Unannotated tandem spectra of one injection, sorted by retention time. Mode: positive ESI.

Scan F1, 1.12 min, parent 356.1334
[
130.068 = 20,
131.073 = 7,
132.084 = 100,
133.054 = 32,
133.087 = 21,
150.093 = 11,
178.086 = 9,
179.093 = 10,
310.128 = 16,
331.215 = 7
]

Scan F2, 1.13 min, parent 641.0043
[
218.041 = 9,
331.954 = 13,
430.087 = 10,
582.021 = 12,
601.931 = 12,
601.975 = 16,
602.020 = 100,
617.956 = 9,
619.979 = 9,
631.014 = 15
]

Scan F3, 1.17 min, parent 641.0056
[
198.123 = 9,
436.091 = 9,
525.144 = 9,
601.974 = 15,
602.022 = 100,
603.053 = 11,
604.035 = 11,
614.778 = 10,
622.030 = 12,
641.007 = 24
]

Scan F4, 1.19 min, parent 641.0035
[
198.131 = 9,
250.925 = 7,
348.980 = 8,
405.044 = 10,
419.087 = 8,
428.006 = 10,
534.907 = 8,
540.841 = 9,
602.025 = 100,
603.022 = 25
]

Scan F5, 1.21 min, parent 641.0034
[
276.998 = 9,
386.101 = 10,
423.929 = 9,
519.998 = 13,
561.995 = 11,
582.018 = 16,
602.024 = 100,
603.010 = 31,
622.037 = 11,
641.002 = 19
]

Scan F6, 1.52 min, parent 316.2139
[
99.046 = 7,
115.043 = 12,
116.073 = 7,
144.072 = 6,
159.068 = 37,
173.123 = 6,
173.139 = 8,
176.091 = 14,
216.125 = 100,
316.209 = 18
]

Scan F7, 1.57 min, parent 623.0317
[
331.954 = 12,
393.970 = 22,
413.976 = 15,
415.971 = 15,
455.987 = 21,
475.993 = 23,
477.990 = 39,
540.006 = 98,
558.017 = 33,
623.033 = 100
]

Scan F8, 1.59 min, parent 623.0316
[
331.953 = 12,
393.970 = 25,
413.976 = 15,
415.972 = 15,
455.987 = 22,
475.993 = 23,
477.989 = 39,
540.005 = 100,
558.016 = 33,
623.032 = 99
]

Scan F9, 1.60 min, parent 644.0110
[
332.938 = 6,
453.989 = 6,
456.004 = 5,
518.009 = 11,
542.001 = 7,
582.004 = 6,
602.018 = 58,
603.046 = 12,
622.036 = 6,
644.012 = 100
]

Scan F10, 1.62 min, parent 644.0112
[
290.924 = 8,
475.985 = 8,
517.987 = 14,
539.998 = 12,
562.017 = 15,
582.008 = 9,
602.023 = 93,
603.034 = 8,
619.961 = 7,
644.013 = 100
]

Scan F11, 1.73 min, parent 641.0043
[
186.016 = 6,
306.991 = 7,
317.000 = 6,
435.983 = 6,
518.002 = 10,
562.016 = 7,
601.970 = 13,
602.021 = 100,
603.028 = 22,
641.002 = 9
]

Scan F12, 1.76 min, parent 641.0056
[
301.046 = 6,
372.796 = 6,
396.906 = 6,
456.176 = 6,
520.009 = 8,
540.029 = 7,
582.017 = 7,
602.022 = 100,
603.025 = 10,
641.013 = 17
]

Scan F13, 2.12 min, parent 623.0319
[
393.969 = 23,
413.977 = 16,
415.972 = 14,
455.986 = 21,
475.994 = 24,
477.989 = 39,
540.006 = 100,
541.009 = 12,
558.017 = 35,
623.033 = 94
]

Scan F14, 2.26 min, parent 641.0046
[
129.114 = 8,
195.082 = 9,
241.146 = 8,
518.003 = 12,
539.990 = 8,
582.023 = 11,
602.021 = 100,
603.033 = 14,
622.050 = 8,
641.013 = 9
]

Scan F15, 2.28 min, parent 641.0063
[
185.160 = 8,
270.948 = 8,
309.161 = 8,
518.000 = 9,
540.022 = 11,
602.026 = 100,
603.026 = 22,
604.027 = 8,
622.021 = 13,
641.001 = 9
]

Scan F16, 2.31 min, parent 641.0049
[
213.123 = 11,
262.068 = 6,
455.260 = 9,
455.984 = 7,
461.017 = 7,
518.002 = 6,
519.004 = 7,
540.005 = 6,
602.025 = 100,
641.004 = 14
]

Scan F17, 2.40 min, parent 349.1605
[
116.037 = 7,
142.089 = 9,
144.069 = 10,
162.082 = 22,
172.059 = 11,
178.051 = 15,
190.074 = 100,
191.076 = 12,
206.055 = 11,
307.166 = 7
]

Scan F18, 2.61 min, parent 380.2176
[
110.069 = 9,
120.084 = 100,
121.088 = 14,
136.080 = 23,
167.094 = 11,
175.090 = 11,
190.076 = 17,
213.122 = 9,
223.111 = 11,
233.162 = 26
]

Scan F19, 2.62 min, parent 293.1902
[
102.097 = 28,
110.074 = 6,
121.070 = 6,
123.121 = 12,
129.107 = 6,
145.053 = 22,
193.142 = 8,
202.109 = 100,
203.111 = 16,
225.167 = 6
]

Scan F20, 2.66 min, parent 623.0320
[
331.953 = 12,
393.971 = 21,
413.975 = 15,
415.972 = 15,
455.988 = 21,
475.993 = 25,
477.989 = 40,
540.006 = 100,
558.016 = 36,
623.032 = 93
]

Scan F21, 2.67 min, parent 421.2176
[
133.053 = 96,
134.056 = 11,
144.105 = 46,
224.058 = 7,
243.169 = 7,
244.120 = 8,
258.132 = 23,
262.129 = 48,
276.145 = 100,
277.150 = 10
]

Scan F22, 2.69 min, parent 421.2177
[
98.101 = 10,
119.037 = 6,
133.053 = 46,
136.081 = 6,
144.105 = 74,
244.117 = 15,
258.135 = 12,
262.130 = 100,
263.132 = 8,
276.143 = 34
]

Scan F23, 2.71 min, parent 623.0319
[
393.971 = 23,
413.975 = 14,
415.973 = 14,
455.987 = 20,
475.993 = 23,
477.989 = 38,
540.006 = 100,
541.010 = 13,
558.017 = 32,
623.032 = 97
]

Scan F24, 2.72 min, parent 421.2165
[
98.100 = 9,
129.106 = 7,
133.052 = 16,
144.104 = 63,
220.096 = 14,
244.117 = 19,
258.136 = 8,
262.129 = 100,
263.138 = 9,
276.142 = 16
]

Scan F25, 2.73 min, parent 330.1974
[
110.076 = 30,
116.076 = 27,
166.064 = 46,
213.124 = 22,
233.145 = 23,
237.136 = 100,
238.139 = 18,
251.151 = 20,
261.134 = 52,
279.145 = 24
]

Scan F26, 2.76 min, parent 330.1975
[
110.077 = 39,
116.075 = 27,
166.063 = 57,
171.151 = 53,
213.125 = 24,
220.108 = 23,
233.143 = 23,
237.135 = 100,
261.135 = 69,
279.145 = 32
]

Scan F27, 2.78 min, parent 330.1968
[
110.077 = 48,
116.112 = 38,
166.063 = 42,
171.150 = 56,
173.130 = 59,
220.108 = 31,
233.141 = 37,
237.136 = 100,
261.134 = 65,
279.144 = 37
]

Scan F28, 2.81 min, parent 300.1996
[
99.049 = 10,
123.122 = 10,
144.104 = 100,
145.054 = 14,
159.072 = 7,
202.109 = 39,
203.118 = 8,
216.124 = 30,
227.142 = 6,
245.145 = 22
]

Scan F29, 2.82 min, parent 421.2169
[
110.072 = 3,
120.084 = 11,
130.089 = 11,
133.053 = 92,
144.104 = 32,
216.127 = 9,
243.170 = 4,
244.119 = 29,
262.129 = 100,
263.132 = 12
]

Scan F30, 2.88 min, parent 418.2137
[
110.077 = 17,
144.105 = 27,
202.108 = 49,
213.126 = 27,
216.125 = 20,
248.115 = 44,
261.136 = 26,
262.129 = 100,
376.197 = 29,
413.165 = 33
]

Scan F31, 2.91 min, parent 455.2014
[
116.073 = 11,
120.086 = 14,
133.054 = 40,
144.106 = 39,
153.071 = 10,
179.029 = 9,
228.134 = 10,
244.117 = 23,
262.126 = 100,
263.137 = 11
]

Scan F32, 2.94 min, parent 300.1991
[
99.049 = 6,
102.097 = 58,
123.123 = 21,
143.120 = 16,
145.050 = 6,
159.069 = 16,
162.077 = 10,
193.140 = 19,
202.109 = 100,
216.126 = 58
]

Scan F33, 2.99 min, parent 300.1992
[
102.095 = 47,
103.099 = 10,
123.121 = 32,
143.122 = 70,
145.050 = 14,
159.069 = 19,
171.121 = 11,
202.109 = 100,
203.113 = 20,
216.126 = 67
]

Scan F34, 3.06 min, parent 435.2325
[
98.100 = 11,
120.082 = 3,
133.054 = 100,
134.056 = 4,
144.105 = 4,
234.110 = 4,
257.184 = 4,
258.134 = 17,
276.144 = 64,
277.148 = 8
]

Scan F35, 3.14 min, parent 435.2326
[
115.043 = 6,
133.052 = 100,
134.057 = 5,
144.105 = 23,
161.049 = 8,
201.126 = 8,
230.141 = 6,
258.133 = 20,
276.145 = 91,
277.154 = 7
]

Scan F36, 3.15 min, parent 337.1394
[
120.084 = 10,
132.083 = 7,
166.053 = 2,
177.106 = 8,
178.052 = 100,
178.089 = 3,
179.055 = 14,
192.105 = 3,
206.045 = 9,
291.170 = 2
]

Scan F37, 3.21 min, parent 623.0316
[
331.954 = 12,
393.970 = 22,
413.976 = 15,
415.971 = 14,
455.987 = 20,
475.993 = 25,
477.989 = 38,
540.006 = 100,
558.016 = 35,
623.032 = 93
]

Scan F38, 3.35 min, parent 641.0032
[
116.074 = 17,
183.149 = 15,
213.126 = 20,
328.173 = 16,
367.238 = 13,
601.974 = 17,
602.024 = 100,
603.025 = 19,
622.028 = 15,
641.013 = 16
]

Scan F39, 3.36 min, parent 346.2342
[
114.132 = 100,
120.087 = 15,
146.120 = 11,
173.130 = 29,
179.087 = 8,
220.099 = 9,
227.177 = 14,
233.166 = 14,
271.176 = 11,
288.202 = 11
]

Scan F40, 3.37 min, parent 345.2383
[
114.132 = 100,
115.136 = 9,
120.085 = 18,
173.132 = 7,
175.124 = 10,
185.107 = 18,
233.165 = 20,
234.162 = 5,
261.159 = 9,
288.202 = 7
]

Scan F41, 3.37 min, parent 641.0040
[
200.110 = 8,
213.122 = 22,
221.130 = 8,
539.995 = 10,
551.266 = 8,
602.023 = 100,
603.035 = 18,
622.026 = 10,
637.310 = 10,
641.004 = 12
]

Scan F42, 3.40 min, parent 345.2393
[
114.132 = 100,
115.135 = 11,
120.085 = 17,
175.120 = 19,
185.105 = 10,
233.165 = 28,
234.172 = 4,
261.160 = 6,
271.176 = 6,
288.203 = 7
]

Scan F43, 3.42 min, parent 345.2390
[
114.132 = 100,
115.134 = 7,
120.085 = 27,
175.121 = 18,
185.104 = 9,
233.165 = 26,
234.167 = 5,
261.160 = 7,
271.177 = 7,
288.203 = 8
]

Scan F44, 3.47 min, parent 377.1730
[
109.105 = 5,
122.031 = 15,
127.115 = 12,
142.035 = 8,
159.087 = 100,
160.091 = 6,
171.075 = 4,
188.039 = 14,
234.043 = 4,
234.111 = 11
]

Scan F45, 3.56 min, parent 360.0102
[
216.127 = 23,
217.088 = 17,
251.144 = 36,
258.025 = 11,
258.173 = 32,
269.119 = 12,
297.149 = 100,
298.147 = 15,
343.155 = 19,
358.252 = 17
]

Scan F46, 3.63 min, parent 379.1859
[
120.085 = 14,
166.049 = 9,
178.051 = 13,
204.066 = 13,
220.065 = 7,
220.098 = 100,
221.100 = 18,
222.077 = 16,
232.058 = 15,
234.111 = 20
]

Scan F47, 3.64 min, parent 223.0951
[
95.085 = 25,
150.094 = 42,
161.101 = 21,
164.047 = 20,
173.013 = 23,
186.998 = 19,
194.083 = 49,
195.090 = 100,
196.098 = 27,
200.105 = 19
]

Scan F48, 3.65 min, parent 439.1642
[
221.046 = 6,
225.161 = 6,
228.125 = 8,
231.094 = 8,
238.148 = 5,
239.059 = 17,
257.069 = 54,
258.073 = 5,
275.081 = 100,
276.083 = 9
]

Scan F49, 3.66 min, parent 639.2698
[
120.082 = 10,
220.093 = 9,
257.073 = 32,
275.079 = 100,
439.160 = 47,
440.166 = 12,
495.121 = 14,
518.001 = 9,
582.014 = 10,
602.027 = 47
]

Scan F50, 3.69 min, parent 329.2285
[
95.053 = 4,
140.076 = 5,
157.084 = 4,
159.061 = 4,
170.161 = 5,
172.100 = 10,
225.129 = 5,
239.062 = 5,
259.082 = 5,
329.229 = 100
]

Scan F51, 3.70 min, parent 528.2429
[
206.094 = 9,
222.084 = 35,
250.081 = 18,
301.154 = 13,
321.147 = 16,
322.175 = 12,
345.205 = 11,
398.167 = 9,
399.173 = 9,
528.241 = 100
]

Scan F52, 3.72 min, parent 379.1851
[
166.052 = 19,
175.112 = 12,
178.052 = 98,
187.148 = 9,
192.069 = 31,
193.073 = 10,
234.111 = 100,
235.119 = 15,
239.139 = 9,
295.193 = 9
]

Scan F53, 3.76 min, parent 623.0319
[
331.954 = 13,
393.969 = 23,
413.976 = 17,
415.972 = 14,
455.986 = 21,
475.993 = 24,
477.989 = 39,
540.006 = 100,
558.017 = 36,
623.032 = 95
]

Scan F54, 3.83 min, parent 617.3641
[
197.131 = 28,
214.158 = 62,
242.151 = 57,
263.140 = 74,
264.138 = 20,
355.238 = 26,
393.971 = 25,
477.993 = 42,
540.006 = 100,
558.022 = 47
]

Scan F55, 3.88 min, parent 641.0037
[
133.065 = 5,
327.200 = 6,
331.149 = 6,
397.220 = 7,
540.020 = 11,
562.006 = 6,
602.026 = 100,
603.022 = 10,
604.024 = 10,
641.004 = 12
]

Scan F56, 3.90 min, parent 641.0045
[
156.075 = 6,
249.168 = 6,
285.129 = 6,
318.157 = 6,
399.209 = 6,
421.082 = 6,
570.226 = 7,
602.026 = 100,
603.029 = 19,
630.702 = 6
]

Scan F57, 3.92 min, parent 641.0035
[
518.013 = 5,
582.010 = 6,
602.022 = 100,
602.941 = 6,
602.975 = 6,
603.023 = 7,
619.218 = 6,
622.033 = 8,
623.051 = 6,
641.003 = 7
]

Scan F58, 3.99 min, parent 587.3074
[
116.075 = 8,
178.052 = 10,
213.125 = 100,
214.125 = 20,
234.113 = 82,
235.118 = 7,
262.107 = 25,
263.112 = 8,
263.137 = 9,
558.005 = 7
]

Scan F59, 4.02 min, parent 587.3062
[
116.077 = 8,
178.055 = 8,
213.124 = 100,
232.095 = 7,
234.113 = 79,
235.116 = 9,
262.105 = 23,
455.988 = 7,
475.999 = 8,
558.015 = 13
]

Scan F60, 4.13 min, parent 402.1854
[
133.973 = 11,
145.070 = 40,
146.071 = 12,
147.086 = 15,
199.075 = 19,
241.097 = 50,
242.099 = 11,
253.159 = 21,
299.165 = 100,
300.164 = 18
]

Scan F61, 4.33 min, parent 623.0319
[
393.970 = 23,
413.976 = 15,
415.972 = 14,
455.987 = 20,
475.993 = 21,
477.990 = 39,
540.006 = 100,
541.008 = 11,
558.017 = 32,
623.032 = 97
]

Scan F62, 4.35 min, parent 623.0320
[
331.953 = 12,
393.969 = 20,
413.976 = 14,
415.972 = 12,
455.988 = 17,
475.994 = 22,
477.989 = 38,
540.005 = 100,
558.017 = 34,
623.033 = 98
]

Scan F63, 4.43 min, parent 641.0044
[
156.048 = 8,
249.132 = 8,
269.068 = 8,
332.224 = 9,
333.160 = 9,
349.990 = 12,
582.019 = 12,
602.022 = 100,
603.026 = 15,
636.669 = 9
]

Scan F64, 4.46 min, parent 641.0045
[
268.104 = 12,
296.096 = 12,
297.092 = 8,
409.171 = 24,
427.187 = 8,
540.008 = 12,
562.010 = 11,
582.005 = 8,
602.022 = 100,
603.034 = 15
]

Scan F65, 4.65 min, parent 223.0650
[
167.999 = 48,
169.034 = 38,
170.041 = 21,
188.970 = 20,
189.022 = 20,
190.964 = 21,
191.001 = 84,
194.992 = 51,
207.034 = 88,
209.015 = 100
]

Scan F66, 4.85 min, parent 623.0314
[
331.953 = 12,
393.970 = 22,
413.976 = 16,
415.972 = 15,
455.987 = 22,
475.993 = 22,
477.988 = 37,
540.006 = 100,
558.017 = 32,
623.032 = 90
]

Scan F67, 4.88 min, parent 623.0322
[
331.954 = 12,
393.969 = 23,
413.975 = 14,
415.971 = 15,
455.986 = 21,
475.992 = 23,
477.988 = 40,
540.005 = 100,
558.015 = 33,
623.031 = 93
]

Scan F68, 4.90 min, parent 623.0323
[
393.970 = 24,
413.975 = 14,
415.970 = 13,
455.986 = 21,
475.993 = 22,
477.989 = 42,
540.005 = 100,
541.009 = 12,
558.016 = 34,
623.032 = 96
]

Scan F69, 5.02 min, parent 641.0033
[
172.073 = 8,
185.133 = 11,
233.095 = 10,
289.140 = 12,
368.204 = 9,
393.962 = 9,
582.040 = 12,
602.023 = 100,
603.030 = 11,
641.000 = 20
]

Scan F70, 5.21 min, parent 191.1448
[
103.058 = 10,
105.076 = 4,
107.054 = 100,
108.058 = 12,
121.070 = 40,
122.074 = 7,
135.085 = 6,
146.075 = 3,
149.099 = 5,
161.102 = 2
]

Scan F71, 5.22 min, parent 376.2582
[
125.074 = 4,
208.145 = 6,
209.130 = 31,
218.130 = 13,
275.175 = 15,
292.202 = 39,
293.187 = 23,
302.185 = 38,
303.191 = 6,
376.258 = 100
]

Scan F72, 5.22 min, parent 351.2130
[
111.089 = 5,
163.035 = 7,
181.053 = 6,
211.095 = 22,
212.096 = 7,
227.054 = 7,
228.060 = 6,
245.067 = 5,
245.146 = 5,
351.213 = 100
]

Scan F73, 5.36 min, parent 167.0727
[
95.055 = 20,
111.048 = 6,
112.050 = 2,
121.033 = 100,
122.039 = 12,
123.049 = 2,
139.043 = 4,
149.064 = 8,
151.077 = 2,
167.069 = 2
]

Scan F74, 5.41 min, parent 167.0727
[
95.055 = 47,
105.076 = 7,
107.059 = 7,
111.045 = 7,
121.033 = 100,
122.035 = 10,
123.047 = 38,
124.091 = 6,
149.061 = 18,
151.061 = 6
]

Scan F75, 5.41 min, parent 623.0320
[
393.971 = 22,
413.976 = 15,
415.973 = 11,
455.987 = 20,
475.993 = 23,
477.990 = 39,
540.005 = 99,
541.009 = 12,
558.016 = 33,
623.032 = 100
]

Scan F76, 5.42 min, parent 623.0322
[
331.952 = 10,
393.969 = 20,
413.975 = 14,
415.971 = 12,
455.987 = 19,
475.991 = 22,
477.987 = 38,
540.005 = 100,
558.016 = 31,
623.032 = 92
]

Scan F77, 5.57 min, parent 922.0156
[
101.077 = 8,
120.085 = 10,
183.154 = 12,
211.144 = 8,
214.126 = 7,
240.099 = 10,
242.152 = 10,
257.127 = 11,
368.165 = 7,
922.011 = 100
]

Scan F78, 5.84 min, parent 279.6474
[
95.093 = 12,
104.112 = 29,
105.077 = 14,
112.996 = 12,
149.017 = 15,
167.025 = 17,
184.075 = 100,
190.965 = 17,
216.984 = 17,
228.977 = 21
]

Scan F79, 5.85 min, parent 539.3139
[
104.112 = 31,
146.983 = 13,
164.996 = 4,
206.014 = 4,
337.271 = 15,
439.220 = 4,
473.192 = 4,
483.247 = 100,
484.256 = 7,
502.333 = 5
]

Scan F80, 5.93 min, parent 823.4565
[
257.113 = 100,
258.116 = 12,
284.156 = 15,
342.197 = 12,
369.210 = 18,
370.195 = 97,
371.199 = 18,
455.254 = 51,
456.255 = 11,
503.260 = 13
]

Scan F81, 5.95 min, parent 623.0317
[
331.955 = 12,
393.970 = 21,
413.977 = 13,
415.972 = 14,
455.988 = 21,
475.993 = 23,
477.989 = 38,
540.006 = 100,
558.018 = 33,
623.032 = 89
]

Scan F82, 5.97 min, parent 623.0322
[
393.970 = 20,
413.976 = 14,
415.972 = 11,
455.987 = 17,
475.992 = 21,
477.988 = 35,
540.005 = 98,
541.008 = 9,
558.016 = 32,
623.032 = 100
]

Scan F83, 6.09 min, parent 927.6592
[
120.085 = 12,
166.084 = 18,
183.152 = 12,
335.187 = 68,
336.191 = 16,
353.199 = 100,
354.205 = 14,
371.211 = 11,
595.408 = 17,
631.425 = 14
]

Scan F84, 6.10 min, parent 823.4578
[
185.095 = 11,
257.113 = 100,
258.119 = 17,
284.162 = 19,
342.202 = 37,
369.211 = 14,
370.196 = 95,
371.205 = 15,
455.250 = 48,
456.255 = 14
]

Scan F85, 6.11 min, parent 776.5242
[
133.107 = 4,
184.075 = 10,
185.079 = 3,
215.184 = 3,
229.143 = 3,
285.218 = 3,
319.232 = 3,
327.224 = 3,
349.210 = 4,
776.526 = 100
]

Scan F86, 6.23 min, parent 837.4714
[
142.090 = 21,
271.129 = 100,
272.132 = 13,
356.218 = 14,
369.210 = 19,
384.212 = 65,
385.217 = 20,
455.247 = 14,
469.263 = 39,
470.270 = 15
]

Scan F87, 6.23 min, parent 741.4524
[
215.174 = 35,
257.110 = 22,
271.130 = 90,
356.213 = 20,
384.214 = 91,
385.212 = 18,
455.247 = 21,
469.265 = 100,
470.263 = 21,
645.432 = 53
]

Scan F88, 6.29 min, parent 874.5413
[
300.156 = 36,
381.250 = 32,
413.239 = 60,
498.292 = 26,
512.308 = 100,
513.310 = 27,
608.379 = 27,
612.409 = 50,
725.419 = 35,
839.540 = 25
]

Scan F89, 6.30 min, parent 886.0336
[
296.192 = 26,
300.153 = 30,
413.238 = 73,
498.294 = 30,
512.306 = 100,
513.311 = 33,
634.392 = 35,
635.400 = 25,
725.426 = 24,
861.521 = 24
]

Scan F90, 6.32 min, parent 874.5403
[
184.076 = 100,
381.246 = 41,
413.239 = 31,
440.249 = 44,
498.293 = 77,
512.307 = 55,
608.370 = 32,
612.405 = 75,
634.384 = 37,
725.418 = 32
]

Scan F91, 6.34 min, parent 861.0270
[
184.075 = 53,
256.129 = 37,
296.195 = 36,
355.196 = 71,
381.249 = 50,
440.250 = 100,
441.253 = 32,
612.412 = 60,
626.426 = 61,
653.362 = 36
]

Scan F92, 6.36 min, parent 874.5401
[
300.155 = 28,
381.248 = 31,
413.238 = 48,
498.290 = 100,
499.293 = 20,
608.377 = 27,
612.407 = 60,
725.421 = 54,
726.423 = 20,
839.535 = 28
]

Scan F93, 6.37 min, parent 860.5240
[
256.129 = 27,
296.197 = 28,
355.197 = 47,
381.249 = 38,
440.248 = 66,
441.252 = 23,
626.423 = 100,
627.424 = 30,
653.361 = 54,
809.456 = 23
]

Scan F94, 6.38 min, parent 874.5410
[
184.075 = 38,
296.198 = 27,
300.155 = 31,
381.248 = 33,
413.240 = 55,
498.291 = 100,
499.291 = 33,
608.373 = 28,
612.410 = 50,
725.420 = 47
]

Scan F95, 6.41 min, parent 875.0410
[
300.155 = 44,
381.248 = 38,
413.239 = 67,
498.292 = 100,
499.295 = 36,
612.408 = 92,
613.409 = 31,
711.407 = 68,
712.411 = 28,
853.558 = 37
]

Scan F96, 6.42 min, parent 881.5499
[
184.074 = 38,
300.154 = 42,
381.251 = 35,
413.240 = 67,
498.295 = 30,
512.307 = 100,
513.309 = 28,
612.407 = 33,
626.423 = 48,
725.419 = 27
]

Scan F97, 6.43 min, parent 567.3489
[
101.075 = 12,
128.076 = 11,
184.076 = 11,
214.150 = 5,
228.136 = 5,
256.128 = 100,
257.132 = 18,
271.130 = 5,
369.212 = 24,
482.290 = 8
]

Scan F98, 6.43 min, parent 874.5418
[
184.075 = 25,
381.247 = 38,
413.239 = 57,
498.290 = 100,
499.293 = 25,
612.409 = 73,
622.395 = 42,
711.408 = 45,
712.414 = 20,
853.556 = 21
]

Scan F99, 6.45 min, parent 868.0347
[
256.130 = 33,
296.197 = 26,
355.198 = 73,
381.248 = 44,
440.250 = 100,
441.252 = 30,
626.421 = 89,
627.423 = 40,
667.376 = 74,
668.385 = 32
]

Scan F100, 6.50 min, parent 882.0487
[
300.155 = 35,
381.253 = 27,
413.239 = 70,
498.293 = 30,
512.309 = 100,
513.310 = 32,
608.376 = 24,
612.408 = 51,
739.436 = 37,
839.531 = 21
]

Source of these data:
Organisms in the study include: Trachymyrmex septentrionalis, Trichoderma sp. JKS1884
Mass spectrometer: maXis
Sample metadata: time: day 4; extract: dichloromethane:methanol 2:1; material: fungus garden; treatment: Trichoderma sp. JKS1884
Data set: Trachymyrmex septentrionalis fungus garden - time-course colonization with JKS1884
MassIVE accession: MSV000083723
